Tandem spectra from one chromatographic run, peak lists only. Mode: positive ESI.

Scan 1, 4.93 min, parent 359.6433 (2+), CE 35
strong (>30%): 313.142 261.128 84.045 86.097 130.050 180.089
medium (5-30%): 102.055 173.535 194.104 148.061 314.145 168.066 157.074 199.181

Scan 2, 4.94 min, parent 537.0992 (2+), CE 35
strong (>30%): 136.062 508.005 566.197
medium (5-30%): 437.154 428.039 177.033 293.100 173.547 567.202 130.050 335.085 464.130 159.059 312.051

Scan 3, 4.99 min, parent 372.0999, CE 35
strong (>30%): 73.047 91.058 356.072 286.011 285.011
medium (5-30%): 269.979 74.047 268.979 355.071 92.057 74.050 92.061 299.062 61.011

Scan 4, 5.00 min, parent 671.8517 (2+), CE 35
strong (>30%): 86.097 185.165 671.854 173.537 72.081 619.335 619.838 101.071 213.161
medium (5-30%): 1143.230 565.780 315.522 620.093 1260.490

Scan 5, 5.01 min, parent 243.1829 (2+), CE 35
strong (>30%): 102.092 243.184 302.197
medium (5-30%): 123.117 81.070 62.060 84.081 424.307
weak (<5%): 103.095 303.201 128.108 95.086 67.055 124.121

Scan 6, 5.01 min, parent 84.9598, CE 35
strong (>30%): 55.864 82.415 67.862 56.543

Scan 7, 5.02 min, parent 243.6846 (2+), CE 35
strong (>30%): 102.092
medium (5-30%): 302.197 123.117 81.070 62.060 84.081 243.686 303.201 103.095 424.307
weak (<5%): 128.108 58.065 95.086 124.121

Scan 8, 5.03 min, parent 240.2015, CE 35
strong (>30%): 177.838 56.030 167.121 139.176

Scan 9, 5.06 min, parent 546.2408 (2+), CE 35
strong (>30%): 138.056 173.093
medium (5-30%): 168.066 546.243 329.135 163.267 301.140 50.655 385.440 161.414 158.761 82.880 185.030 59.247

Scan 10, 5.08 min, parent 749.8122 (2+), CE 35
strong (>30%): 463.205 191.104 648.275 128.071 320.146 851.355 173.093 301.141
medium (5-30%): 749.815 138.055 302.136 464.209 144.066 257.114

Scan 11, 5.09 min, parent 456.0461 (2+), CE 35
strong (>30%): 136.062
medium (5-30%): 278.064 159.059 114.037 404.090 239.199 456.047 348.028 317.518 410.029 451.996 147.023 52.769 302.846

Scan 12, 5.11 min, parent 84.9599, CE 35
strong (>30%): 76.498 50.628 62.906

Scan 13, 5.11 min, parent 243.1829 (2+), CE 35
strong (>30%): 102.092 243.184 123.118
medium (5-30%): 302.197 81.070 173.535 84.081 62.060 128.107 136.005 136.534 95.086 66.203 241.355

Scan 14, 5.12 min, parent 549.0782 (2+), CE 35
strong (>30%): 136.062 428.039
medium (5-30%): 549.079 590.155 159.059 330.061 410.028 572.142 461.111 317.057 312.051 670.124 458.063 318.896

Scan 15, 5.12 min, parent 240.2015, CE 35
strong (>30%): 100.566 89.650 76.423 127.611 54.536 64.195

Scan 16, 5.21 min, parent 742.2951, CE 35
strong (>30%): 742.296 453.169 369.128
medium (5-30%): 452.167 298.091 370.133 481.166 323.122 299.093 298.015 413.169 324.127 717.657 665.646

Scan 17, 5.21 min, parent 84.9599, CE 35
strong (>30%): 60.233 54.883 78.211 63.191 60.772 51.473 64.278 60.734 69.639 53.406

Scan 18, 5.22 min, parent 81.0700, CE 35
strong (>30%): 81.070 79.055

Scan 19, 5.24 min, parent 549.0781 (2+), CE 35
strong (>30%): 136.062 549.079 428.038
medium (5-30%): 330.061 590.155 312.050 159.059 531.963 410.028 500.093 670.125 173.535 317.057 177.034

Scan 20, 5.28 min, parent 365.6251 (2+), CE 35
strong (>30%): 178.073 84.045 130.050
medium (5-30%): 102.055 148.061 120.045 168.066 297.110 214.072 454.149 179.077 343.116 163.056
weak (<5%): 148.040

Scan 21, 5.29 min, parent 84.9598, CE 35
strong (>30%): 54.280 62.442 56.797 61.666

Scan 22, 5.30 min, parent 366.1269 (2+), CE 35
strong (>30%): 178.073 84.045 130.050
medium (5-30%): 102.055 148.061 168.066 120.045 297.111 214.072 179.077 454.149 148.040
weak (<5%): 163.057 201.124

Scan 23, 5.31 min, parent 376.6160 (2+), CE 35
strong (>30%): 178.073
medium (5-30%): 84.045 129.103 110.072 130.050 448.135 148.061 173.547 84.081 605.176 102.055 575.160 179.076 547.169

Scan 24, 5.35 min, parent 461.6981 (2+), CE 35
strong (>30%): 429.090 359.029 138.056 73.047 173.536 173.093 445.122
medium (5-30%): 341.020 204.087 126.055 149.045 167.056 91.058 128.071

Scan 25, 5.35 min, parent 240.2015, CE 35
strong (>30%): 240.202 233.923 217.011 206.881

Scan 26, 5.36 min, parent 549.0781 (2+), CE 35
strong (>30%): 136.062
medium (5-30%): 428.038 549.081 590.156 159.059 330.061 670.120 410.028 312.051 572.143 527.121 437.154 293.099 451.997

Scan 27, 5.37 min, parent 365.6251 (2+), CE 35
strong (>30%): 178.073 84.045
medium (5-30%): 130.050 102.055 148.061 120.045 168.066 297.111 214.072 454.149 163.056
weak (<5%): 148.040 179.076 201.124

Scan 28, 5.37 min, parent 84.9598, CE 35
strong (>30%): 56.965 68.153 73.745 56.903 62.903 61.760

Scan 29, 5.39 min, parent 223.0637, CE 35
strong (>30%): 209.013 149.024
medium (5-30%): 149.996 223.064 73.047 149.963 57.070 199.779 84.960 208.911

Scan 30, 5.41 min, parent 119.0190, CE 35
strong (>30%): 91.054 64.523 51.710 59.412 88.186 54.953 80.576 77.532 97.297 59.741 59.443

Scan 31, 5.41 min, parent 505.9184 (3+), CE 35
strong (>30%): 86.097 701.834 505.923
medium (5-30%): 570.845 644.322 551.780 645.320 1122.765 1488.945 412.627 229.119 76.280 52.499 278.679

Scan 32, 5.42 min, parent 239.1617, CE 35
strong (>30%): 239.162 149.970 149.995 149.977 74.097
medium (5-30%): 160.800

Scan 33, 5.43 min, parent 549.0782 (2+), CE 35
strong (>30%): 136.062 549.080
medium (5-30%): 428.039 590.155 330.062 159.059 410.028 312.051 500.092 572.145 670.122 173.531 177.033 114.038

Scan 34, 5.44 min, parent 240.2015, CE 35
strong (>30%): 56.451 80.733 57.120 56.719 89.668 74.047 142.894 72.828

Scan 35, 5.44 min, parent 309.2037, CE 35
strong (>30%): 309.205
medium (5-30%): 56.907 102.041 297.056 187.001

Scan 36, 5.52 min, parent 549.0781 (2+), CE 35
strong (>30%): 136.062 549.080
medium (5-30%): 428.039 590.155 159.059 330.061 410.028 312.050 572.145 177.034 670.122 500.092 317.058 531.963

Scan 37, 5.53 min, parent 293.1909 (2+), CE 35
strong (>30%): 102.092 193.139 202.108 123.117 293.192 149.024 145.050
medium (5-30%): 81.070 193.640 84.081 62.060 59.049 302.197 99.044

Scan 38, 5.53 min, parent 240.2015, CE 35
strong (>30%): 136.077 67.465 152.707 81.864 240.202 93.769 53.694 76.623 169.734 101.340 88.080 78.132 176.426

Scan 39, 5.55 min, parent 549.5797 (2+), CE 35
strong (>30%): 136.062
medium (5-30%): 428.039 549.582 159.059 590.156 330.061 410.028 312.050 572.145 114.038 591.158 177.034 317.058 531.964

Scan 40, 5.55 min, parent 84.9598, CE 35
strong (>30%): 56.850 55.803 72.580 66.679 75.797

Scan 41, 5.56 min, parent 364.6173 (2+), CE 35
strong (>30%): 295.095 84.045 130.050 341.101 102.055
medium (5-30%): 176.057 168.066 148.061 120.045 313.106 296.098 452.133 424.138 187.108

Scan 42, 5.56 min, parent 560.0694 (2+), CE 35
strong (>30%): 136.062 560.071
medium (5-30%): 312.051 205.024 330.061 137.066 469.055 173.547 159.059 692.100 511.081
weak (<5%): 340.879 612.295 777.924

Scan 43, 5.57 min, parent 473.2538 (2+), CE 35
strong (>30%): 86.097 185.166 733.351
medium (5-30%): 213.160 72.081 618.324 517.274 734.354 473.255 464.252 254.126 328.188
weak (<5%): 186.169 69.070

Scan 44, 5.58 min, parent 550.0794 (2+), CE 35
strong (>30%): 136.062
medium (5-30%): 428.039 550.081 330.061 159.059 137.066 312.050 410.028 590.154 429.041 114.037 177.033 592.155 591.157

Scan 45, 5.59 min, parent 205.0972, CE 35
strong (>30%): 118.065 190.997 81.070 188.071 131.086 146.060 135.117 121.102 176.981 158.881 89.121 91.055 128.906 156.871

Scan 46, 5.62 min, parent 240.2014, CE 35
strong (>30%): 118.030 72.708 96.774 106.659 54.548 72.163 142.813

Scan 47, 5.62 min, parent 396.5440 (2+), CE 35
strong (>30%): 136.062 187.145
medium (5-30%): 74.060 84.081 84.045 86.097 129.103 120.066 318.898 387.539 531.964 114.038 101.071 316.942

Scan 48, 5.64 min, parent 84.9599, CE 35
strong (>30%): 59.400 79.117 65.142 73.262

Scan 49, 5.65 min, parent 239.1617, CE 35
strong (>30%): 239.163 73.047
medium (5-30%): 61.915 89.060 198.255 222.183 200.802 58.989 197.993 77.893

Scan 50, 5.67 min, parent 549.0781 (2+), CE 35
strong (>30%): 136.062
medium (5-30%): 428.040 549.082 330.061 177.034 410.026 531.962 409.554 312.051 695.359 590.153 428.960 161.382 159.059

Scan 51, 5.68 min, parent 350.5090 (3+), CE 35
strong (>30%): 246.157 70.065 120.081 187.108 72.081 418.213 175.120 88.040
medium (5-30%): 112.087 142.087 361.184 127.087 173.535 409.702

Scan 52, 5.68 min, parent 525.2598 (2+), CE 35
strong (>30%): 525.262 246.157
medium (5-30%): 467.748 70.065 173.547 187.108 804.368 175.119 468.250 617.188 72.081 689.341 229.130
weak (<5%): 593.781

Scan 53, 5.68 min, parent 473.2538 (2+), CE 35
strong (>30%): 86.097 72.081 149.997 149.980 239.615 286.744 305.795 65.916 212.693 281.403 161.877 54.554 138.465 772.614

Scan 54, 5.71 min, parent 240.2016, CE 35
strong (>30%): 177.931 60.982 204.091 81.935 227.185 91.110 183.798

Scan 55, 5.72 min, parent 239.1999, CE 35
strong (>30%): 239.199
medium (5-30%): 73.047 89.060 152.150 71.903

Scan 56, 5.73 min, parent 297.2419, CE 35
strong (>30%): 297.241
medium (5-30%): 165.097 164.094 267.000 283.032
weak (<5%): 281.052 73.047 165.090 91.058 164.960 265.023 104.948 74.035 52.963

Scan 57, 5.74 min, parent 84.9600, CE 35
strong (>30%): 80.342 54.220 55.147 60.060 74.814

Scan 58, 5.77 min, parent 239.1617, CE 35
strong (>30%): 239.163 51.077 177.174 59.952 234.785 59.024 59.034 229.987

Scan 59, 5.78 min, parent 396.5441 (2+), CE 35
strong (>30%): 136.062
medium (5-30%): 318.897 531.962 114.038 243.117 124.076 387.540 95.050
weak (<5%): 451.997 137.065 149.075 102.038 132.048 300.887

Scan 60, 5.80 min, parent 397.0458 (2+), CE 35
strong (>30%): 136.062
medium (5-30%): 318.897 531.963 114.038 243.117 387.541 95.050 124.076 137.065
weak (<5%): 451.998 316.942 300.886 132.048 102.038

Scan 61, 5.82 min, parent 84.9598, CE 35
strong (>30%): 74.440 50.891 61.179 73.304 74.809 72.277 60.727

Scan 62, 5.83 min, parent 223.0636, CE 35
strong (>30%): 209.012 149.024 223.064 73.047
medium (5-30%): 183.088 204.780 67.055 94.984

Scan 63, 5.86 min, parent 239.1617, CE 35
strong (>30%): 239.163 123.069
medium (5-30%): 57.890

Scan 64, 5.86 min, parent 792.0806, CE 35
strong (>30%): 312.050 787.074 195.907 409.080 466.369 758.573 91.922 240.042

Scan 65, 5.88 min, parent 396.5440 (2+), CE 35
strong (>30%): 136.062 173.535
medium (5-30%): 531.961 114.037 80.600 616.995 73.331 512.869 64.419 64.502 765.996 86.097 80.294 71.300

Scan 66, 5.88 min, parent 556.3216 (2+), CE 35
strong (>30%): 556.324
medium (5-30%): 86.097 116.071 197.129 70.065 129.103 226.156 84.081 540.316 187.144 326.172
weak (<5%): 231.099 142.123 655.381

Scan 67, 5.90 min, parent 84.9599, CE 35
strong (>30%): 80.311

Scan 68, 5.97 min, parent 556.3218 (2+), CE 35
strong (>30%): 556.324 86.097
medium (5-30%): 116.071 129.103 70.065 971.088 566.552 231.100 253.988 903.714 375.276 215.139 161.873 883.363

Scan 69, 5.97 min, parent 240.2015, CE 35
strong (>30%): 240.202 96.076 149.833 185.057

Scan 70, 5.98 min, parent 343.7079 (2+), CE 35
strong (>30%): 86.097 70.066
medium (5-30%): 345.215 130.087 573.326 199.181 460.241 84.081 147.113 202.108 213.088 346.219 123.118 248.161

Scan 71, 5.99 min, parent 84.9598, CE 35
strong (>30%): 56.465 51.969 61.917 50.056 63.481

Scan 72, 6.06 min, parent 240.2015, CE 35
strong (>30%): 173.547 129.089 111.487 114.543 63.632 74.438 124.797 175.153 66.602 118.611
medium (5-30%): 100.157 99.605

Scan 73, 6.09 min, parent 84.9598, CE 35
strong (>30%): 66.800 62.378 68.010 70.544 54.627 80.280 78.631

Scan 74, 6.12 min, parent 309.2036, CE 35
strong (>30%): 309.204
medium (5-30%): 86.097 216.751 77.022 201.125 80.948 203.239 163.098

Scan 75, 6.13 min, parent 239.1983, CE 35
strong (>30%): 239.199
medium (5-30%): 56.050 84.081 147.943 74.897 155.841 126.981

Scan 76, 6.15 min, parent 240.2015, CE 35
strong (>30%): 173.537 99.652 130.377 159.360 118.005 78.469 154.239 99.684 64.515 65.921 65.993 70.808 104.667 62.289

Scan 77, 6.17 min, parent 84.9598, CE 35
strong (>30%): 62.190 58.319

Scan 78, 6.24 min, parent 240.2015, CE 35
strong (>30%): 240.203 115.517 142.557 119.829 52.497 52.525 69.582 93.877 94.944 76.442

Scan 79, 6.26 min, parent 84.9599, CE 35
strong (>30%): 57.181 52.560 67.906 63.805 51.098

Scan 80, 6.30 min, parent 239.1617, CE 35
strong (>30%): 239.163 73.047
medium (5-30%): 103.938 97.083

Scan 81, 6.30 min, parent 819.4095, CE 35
strong (>30%): 149.997 149.988 86.097 416.478 150.004 672.357 230.115 777.143 130.892 433.827 231.006 596.452 121.163 770.578

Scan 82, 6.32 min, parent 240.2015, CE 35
strong (>30%): 240.202 218.102 58.049 172.152 144.179

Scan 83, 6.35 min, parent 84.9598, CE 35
strong (>30%): 56.110 55.386 53.221 56.954 68.997

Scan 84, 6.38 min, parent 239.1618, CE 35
strong (>30%): 239.163 141.023 195.038 106.013
medium (5-30%): 195.053

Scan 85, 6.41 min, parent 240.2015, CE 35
strong (>30%): 240.202 70.547 88.964 69.794 92.148 66.307 52.433 100.426 159.598 56.712 63.428 85.882

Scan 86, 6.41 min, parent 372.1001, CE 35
strong (>30%): 73.047 91.058 286.011 356.072 285.011
medium (5-30%): 269.980 268.979 74.050 74.047 92.057 92.061 293.948 103.968

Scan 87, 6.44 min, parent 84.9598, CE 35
strong (>30%): 52.596 64.270 81.768 62.764

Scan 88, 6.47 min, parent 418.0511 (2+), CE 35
strong (>30%): 136.062
medium (5-30%): 531.963 318.897 396.546 114.038 137.065 396.908 387.540 124.076 159.059 451.996 95.050
weak (<5%): 243.117 549.970

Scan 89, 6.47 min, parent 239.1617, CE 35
strong (>30%): 239.162 123.962 90.975 199.775
medium (5-30%): 168.208 198.767 67.085 191.214 88.873 145.016 103.002

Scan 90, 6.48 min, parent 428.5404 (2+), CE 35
strong (>30%): 136.062
medium (5-30%): 359.030 312.050 428.541 285.695 149.998 436.902 149.974 758.797 740.948 207.395 63.245 138.515 105.750

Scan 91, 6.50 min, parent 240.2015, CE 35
strong (>30%): 240.202 134.084 59.302 91.218 172.352 214.396 122.761 184.413 61.824 53.831 51.215

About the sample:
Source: Vibrio cholerae
MS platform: Thermo Fusion Orbitrap
Study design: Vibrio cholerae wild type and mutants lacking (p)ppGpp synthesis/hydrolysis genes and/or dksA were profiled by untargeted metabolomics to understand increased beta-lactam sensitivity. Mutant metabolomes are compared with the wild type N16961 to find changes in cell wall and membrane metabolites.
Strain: N16961 background
Method: rp pos
Material: bacterial cells
This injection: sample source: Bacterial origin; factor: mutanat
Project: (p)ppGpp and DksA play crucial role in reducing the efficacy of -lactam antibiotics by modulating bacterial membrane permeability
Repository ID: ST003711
